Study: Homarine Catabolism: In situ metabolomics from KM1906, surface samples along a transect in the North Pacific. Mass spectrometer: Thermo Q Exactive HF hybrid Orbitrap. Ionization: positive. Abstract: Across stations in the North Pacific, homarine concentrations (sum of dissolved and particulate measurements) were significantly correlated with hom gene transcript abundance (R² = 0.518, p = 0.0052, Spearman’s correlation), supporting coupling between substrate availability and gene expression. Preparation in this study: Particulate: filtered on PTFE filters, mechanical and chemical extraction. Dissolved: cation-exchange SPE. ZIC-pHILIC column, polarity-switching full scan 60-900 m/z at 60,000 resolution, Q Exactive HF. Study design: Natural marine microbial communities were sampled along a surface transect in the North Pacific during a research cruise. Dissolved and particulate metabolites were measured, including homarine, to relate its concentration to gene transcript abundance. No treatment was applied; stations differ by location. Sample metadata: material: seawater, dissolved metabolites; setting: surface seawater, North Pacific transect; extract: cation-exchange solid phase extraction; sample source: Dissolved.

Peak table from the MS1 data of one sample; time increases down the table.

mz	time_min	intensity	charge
105.068	10.48	2.1e4	-
203.102	10.50	2.7e4	-
210.076	10.50	2.1e4	-
129.077	10.50	1.9e4	-
88.022	10.50	1.8e4	-
215.037	10.51	3.3e4	-
300.977	10.51	1.9e4	-
136.076	10.53	2.2e4	-
275.928	10.53	2.1e4	-
84.045	10.53	1.7e4	-
360.323	10.53	1.6e4	-
140.034	10.56	2.2e4	-
357.098	10.56	2.2e4	-
159.065	10.56	1.8e4	-
246.099	10.56	1.7e4	-
212.165	10.56	1.6e4	-
250.128	10.56	1.6e4	-
122.006	10.56	1.6e4	-
279.975	10.58	2.4e4	-
303.051	10.58	1.9e4	-
92.071	10.58	1.9e4	-
129.091	10.58	1.8e4	-
384.358	10.58	1.8e4	-
141.066	10.58	1.7e4	-
152.128	10.58	1.6e4	-
214.003	10.59	4.6e4	-
193.095	10.59	2.6e4	-
392.960	10.59	2.1e4	-
227.265	10.59	2.0e4	-
154.025	10.59	2.0e4	-
113.060	10.59	1.8e4	-
369.958	10.59	1.8e4	-
129.041	10.61	3.1e4	-
157.028	10.61	1.8e4	-
132.043	10.62	4.4e4	-
171.073	10.62	3.7e4	-
529.927	10.62	2.3e4	-
232.060	10.62	1.7e4	-
140.143	10.62	1.6e4	-
261.143	10.62	1.6e4	-
185.117	10.62	1.6e4	-
147.074	10.64	2.8e4	-
385.098	10.64	2.4e4	-
325.033	10.64	2.3e4	-
131.050	10.64	2.2e4	-
216.066	10.64	1.8e4	-
252.144	10.65	4.1e4	-
274.931	10.65	2.3e4	-
189.985	10.65	1.7e4	-
176.007	10.67	2.5e4	-
183.102	10.67	1.9e4	-
251.985	10.67	1.9e4	-
124.039	10.68	5.4e4	-
71.050	10.68	2.1e4	-
60.058	10.70	6.6e4	-
117.139	10.70	1.6e4	-
104.107	10.72	5.9e4	-
186.196	10.72	1.9e4	-
146.092	10.72	1.6e4	-
73.065	10.73	2.1e4	-
109.076	10.73	1.9e4	-
378.905	10.75	1.9e4	-
151.096	10.75	1.8e4	-
340.348	10.75	1.8e4	-
160.181	10.75	1.6e4	-
158.081	10.75	1.6e4	-
241.003	10.75	1.6e4	-
116.002	10.75	1.6e4	-
158.071	10.76	2.1e4	-
92.071	10.76	1.8e4	-
202.144	10.78	1.9e4	-
630.848	10.78	1.8e4	-
115.050	10.78	1.6e4	-
156.077	10.79	9.8e4	-
456.883	10.79	2.5e4	-
420.332	10.79	2.2e4	-
547.916	10.79	1.7e4	-
209.154	10.79	1.6e4	-
534.860	10.79	1.6e4	-
186.185	10.81	1.8e4	-
134.100	10.82	4.2e4	-
211.096	10.82	2.1e4	-
201.038	10.82	2.0e4	-
197.096	10.82	1.8e4	-
343.154	10.82	1.7e4	-
179.056	10.84	6.8e4	-
94.042	10.84	2.6e4	-
131.082	10.84	1.7e4	-
99.067	10.84	1.6e4	-
460.854	10.86	1.7e4	-
204.123	10.86	1.7e4	-
171.051	10.87	6.8e4	-
343.054	10.87	5.7e4	-
552.871	10.87	4.8e4	-
84.058	10.87	3.6e4	-
132.066	10.87	1.9e4	-
153.127	10.87	1.6e4	-
127.112	10.87	1.6e4	-
139.075	10.87	1.6e4	-
179.073	10.89	7.9e4	-
245.113	10.89	5.0e4	-
574.853	10.89	2.4e4	-
198.149	10.89	2.2e4	-
212.040	10.89	2.1e4	-
169.086	10.89	1.9e4	-
314.147	10.90	1.7e4	-
213.074	10.92	2.0e4	-
177.030	10.93	4.4e4	-
316.954	10.95	1.9e4	-
115.076	10.95	1.9e4	-
242.045	10.95	1.9e4	-
480.862	10.95	1.8e4	-
219.048	10.96	6.6e4	-
234.040	10.96	3.2e4	-
225.087	10.96	3.1e4	-
332.985	10.96	3.0e4	-
196.060	10.96	2.8e4	-
243.002	10.96	2.7e4	-
422.869	10.96	2.0e4	-
381.880	10.96	1.7e4	-
233.055	10.98	2.1e4	-
243.109	10.98	1.9e4	-
73.040	10.98	1.7e4	-
477.869	11.00	2.5e4	-
261.143	11.00	1.7e4	-
148.112	11.01	2.6e4	-
98.060	11.01	2.2e4	-
136.062	11.01	1.7e4	-
144.081	11.01	1.7e4	-
392.961	11.01	1.6e4	-
130.050	11.03	2.0e4	-
360.180	11.03	1.6e4	-
153.077	11.04	2.0e4	-
209.048	11.06	4.5e4	-
114.066	11.06	1.8e4	-
244.060	11.07	3.4e4	-
109.076	11.07	2.0e4	-
360.324	11.07	1.8e4	-
68.050	11.07	1.8e4	-
102.067	11.07	1.7e4	-
556.842	11.09	3.4e4	-
202.180	11.09	1.6e4	-
335.978	11.10	5.5e4	-
395.919	11.10	4.6e4	-
151.061	11.10	4.0e4	-
304.899	11.10	1.9e4	-
127.112	11.10	1.7e4	-
210.998	11.12	8.3e4	-
478.865	11.12	8.1e4	-
416.847	11.12	6.4e4	1
139.027	11.12	6.0e4	-
360.150	11.12	2.3e4	-
105.070	11.12	1.7e4	-
109.065	11.12	1.6e4	-
366.109	11.14	2.4e4	-
182.048	11.14	1.8e4	-
148.060	11.14	1.7e4	-
150.091	11.14	1.6e4	-
319.930	11.14	1.6e4	-
246.099	11.14	1.6e4	-
294.951	11.15	9.7e4	-
316.188	11.15	4.7e4	-
232.980	11.15	2.0e4	-
86.097	11.15	1.7e4	-
238.986	11.17	2.5e4	-
206.102	11.18	5.3e4	-
161.009	11.18	3.0e4	-
252.024	11.18	1.7e4	-
352.909	11.20	4.7e4	-
176.034	11.20	4.2e4	-
476.891	11.20	1.9e4	-
353.936	11.20	1.8e4	-
470.938	11.20	1.7e4	-
130.050	11.21	4.3e4	-
402.884	11.21	3.3e4	-
547.915	11.21	1.6e4	-
398.913	11.23	2.6e4	-
553.870	11.23	2.3e4	-
140.082	11.23	2.1e4	-
212.164	11.23	1.8e4	-
147.076	11.24	6.1e4	-
133.061	11.24	2.8e4	-
155.043	11.28	2.7e4	-
282.118	11.28	1.9e4	-
158.117	11.28	1.8e4	-
227.262	11.31	2.0e4	-
140.037	11.32	2.2e4	-
109.065	11.34	1.6e4	-
261.121	11.35	5.7e4	-
416.050	11.35	2.0e4	-
634.966	11.37	3.8e4	-
556.989	11.37	3.7e4	-
183.160	11.37	3.0e4	-
578.970	11.37	2.3e4	-
656.947	11.37	2.3e4	-
161.128	11.37	2.2e4	-
510.010	11.37	2.0e4	-
332.185	11.37	2.0e4	-
146.092	11.38	8.9e4	-
101.108	11.38	3.9e4	-
168.029	11.38	2.5e4	-
204.086	11.38	2.2e4	-
475.999	11.38	2.1e4	-
246.099	11.38	1.9e4	-
72.045	11.38	1.7e4	-
384.358	11.38	1.6e4	-
530.992	11.42	5.3e4	1
727.086	11.42	3.8e4	-
374.040	11.42	3.0e4	-
765.070	11.42	2.4e4	-
288.289	11.42	2.1e4	-
564.143	11.42	1.8e4	-
452.018	11.42	1.7e4	-
375.887	11.42	1.7e4	-
612.984	11.42	1.7e4	-
352.058	11.43	1.1e5	-
705.104	11.43	4.8e4	-
391.011	11.43	2.2e4	-
139.050	11.43	2.2e4	-
749.067	11.43	2.1e4	-
430.036	11.43	2.0e4	-
412.993	11.43	1.9e4	-
193.133	11.43	1.8e4	-
509.010	11.45	8.1e4	-
419.001	11.45	5.1e4	-
648.962	11.45	3.0e4	-
496.979	11.45	2.1e4	-
242.223	11.45	1.7e4	-
398.023	11.46	3.5e4	-
570.984	11.46	3.1e4	-
712.943	11.46	2.1e4	-
316.954	11.46	2.1e4	-
145.097	11.48	1.6e4	-
396.395	11.49	2.4e4	-
416.373	11.49	1.6e4	-
96.056	11.51	4.9e4	-
107.061	11.51	2.9e4	-
97.051	11.51	2.2e4	-
106.065	11.51	1.9e4	-
124.051	11.51	1.9e4	-
85.051	11.52	4.6e4	-
120.056	11.52	4.1e4	-
123.055	11.52	3.4e4	-
277.098	11.52	2.8e4	-
73.040	11.52	2.1e4	-
73.085	11.52	1.7e4	-
136.062	11.52	1.7e4	-
140.143	11.52	1.6e4	-
136.076	11.54	2.1e4	-
115.076	11.54	2.1e4	-
234.133	11.54	2.0e4	-
86.097	11.54	2.0e4	-
159.065	11.54	1.8e4	-
122.060	11.54	1.7e4	-
175.054	11.54	1.6e4	-
99.056	11.55	8.7e4	-
159.022	11.55	2.3e4	-
393.958	11.55	1.6e4	-
103.051	11.57	6.5e4	-
89.060	11.57	1.8e4	-
117.066	11.59	7.0e4	-
182.045	11.59	3.2e4	-
77.039	11.60	3.2e4	-
144.081	11.60	1.9e4	-
103.062	11.62	5.8e4	-
183.040	11.62	2.7e4	-
115.087	11.62	2.0e4	-
80.948	11.62	1.9e4	-
368.097	11.62	1.8e4	-
90.055	11.63	1.1e5	-
105.043	11.63	6.9e4	-
150.014	11.63	2.9e4	-
179.063	11.63	1.7e4	-
106.050	11.65	1.0e5	-
294.877	11.65	1.8e4	-
157.170	11.65	1.7e4	-
124.041	11.65	1.7e4	-
136.950	11.65	1.6e4	-
115.050	11.66	2.0e4	-
185.153	11.68	1.7e4	-
338.870	11.69	4.8e4	-
416.861	11.69	1.6e4	-
284.294	11.69	1.6e4	-
75.094	11.71	1.9e4	-
212.165	11.71	1.6e4	-
186.952	11.73	2.2e4	-
210.097	11.74	1.7e4	-
288.289	11.74	1.7e4	-
147.080	11.74	1.6e4	-
360.323	11.76	1.8e4	-
417.846	11.76	1.7e4	-
120.003	11.77	2.4e4	-
220.925	11.77	2.3e4	-
369.135	11.77	1.6e4	-
304.899	11.79	2.1e4	-
186.185	11.79	1.9e4	-
354.939	11.79	1.8e4	-
356.279	11.79	1.8e4	-
60.058	11.80	6.2e4	-
180.102	11.80	1.8e4	-
212.212	11.80	1.7e4	-
553.870	11.80	1.7e4	-
452.881	11.82	1.8e4	-
318.895	11.82	1.8e4	-
630.848	11.82	1.6e4	-
480.862	11.83	1.8e4	-
381.297	11.83	1.8e4	-
186.196	11.83	1.7e4	-
438.829	11.85	3.5e4	-
201.033	11.85	2.7e4	-
390.964	11.85	2.4e4	-
212.164	11.85	1.6e4	-
242.222	11.85	1.6e4	-
274.894	11.87	2.2e4	-
252.045	11.87	2.0e4	-
476.814	11.87	1.7e4	-
418.843	11.87	1.7e4	-
319.929	11.87	1.6e4	-
140.107	11.87	1.6e4	-
148.060	11.88	1.0e5	-
294.972	11.88	5.7e4	-
313.983	11.88	1.7e4	-
234.039	11.88	1.6e4	-
301.884	11.88	1.6e4	-
130.061	11.88	1.6e4	-
230.175	11.88	1.6e4	-
77.039	11.90	2.7e4	-
84.045	11.90	2.4e4	-
457.879	11.90	1.6e4	-
60.058	11.93	5.7e4	-
130.050	11.93	3.2e4	-
378.905	11.93	1.8e4	-
253.946	11.93	1.8e4	-
204.053	11.93	1.7e4	-
382.877	11.94	6.0e4	-
279.902	11.94	4.3e4	-
398.913	11.94	2.5e4	-
358.877	11.94	2.4e4	-
480.862	11.94	2.2e4	-
156.991	11.94	2.0e4	-
294.877	11.94	1.9e4	-
121.101	11.94	1.7e4	-
124.041	11.94	1.7e4	-
170.154	11.94	1.7e4	-
340.348	11.94	1.6e4	-
379.862	11.96	1.6e4	-
274.931	11.97	2.8e4	-
141.074	11.97	1.9e4	-
227.258	11.97	1.8e4	-
482.836	11.97	1.8e4	-
176.103	11.99	3.5e4	-
168.029	11.99	3.2e4	-
329.279	11.99	1.8e4	-
383.876	11.99	1.7e4	-
93.070	11.99	1.7e4	-
547.915	12.04	1.9e4	-
261.952	12.04	1.7e4	-
401.887	12.05	5.2e4	-
357.880	12.05	3.5e4	-
159.076	12.05	2.2e4	-
239.970	12.05	1.8e4	-
208.934	12.05	1.8e4	-
66.034	12.05	1.6e4	-
413.872	12.05	1.6e4	-
300.885	12.07	7.9e4	-
280.900	12.07	3.0e4	-
198.085	12.07	2.6e4	-
360.852	12.07	1.9e4	-
470.938	12.07	1.7e4	-
374.853	12.07	1.7e4	-
183.975	12.08	2.2e4	-
178.009	12.08	1.9e4	-
557.841	12.08	1.6e4	-
261.143	12.10	1.6e4	-
210.040	12.12	5.0e4	-
63.064	12.12	3.2e4	-
97.065	12.12	2.5e4	-
322.867	12.12	2.0e4	-
130.065	12.12	1.9e4	-
246.099	12.12	1.6e4	-
134.045	12.13	3.7e4	-
60.058	12.15	6.3e4	-
378.862	12.15	6.0e4	-
162.929	12.15	4.2e4	-
268.249	12.15	3.5e4	-
278.995	12.15	2.8e4	-
460.854	12.15	2.1e4	-
368.097	12.15	1.9e4	-
174.112	12.15	1.8e4	-
168.946	12.16	6.4e4	-
240.918	12.16	5.8e4	-
234.918	12.16	4.9e4	-
402.884	12.16	3.3e4	-
315.920	12.16	3.1e4	-
375.887	12.16	2.1e4	-
86.097	12.16	2.0e4	-
109.065	12.16	1.9e4	-
393.957	12.16	1.7e4	-
275.928	12.18	3.7e4	-
353.905	12.18	3.1e4	-
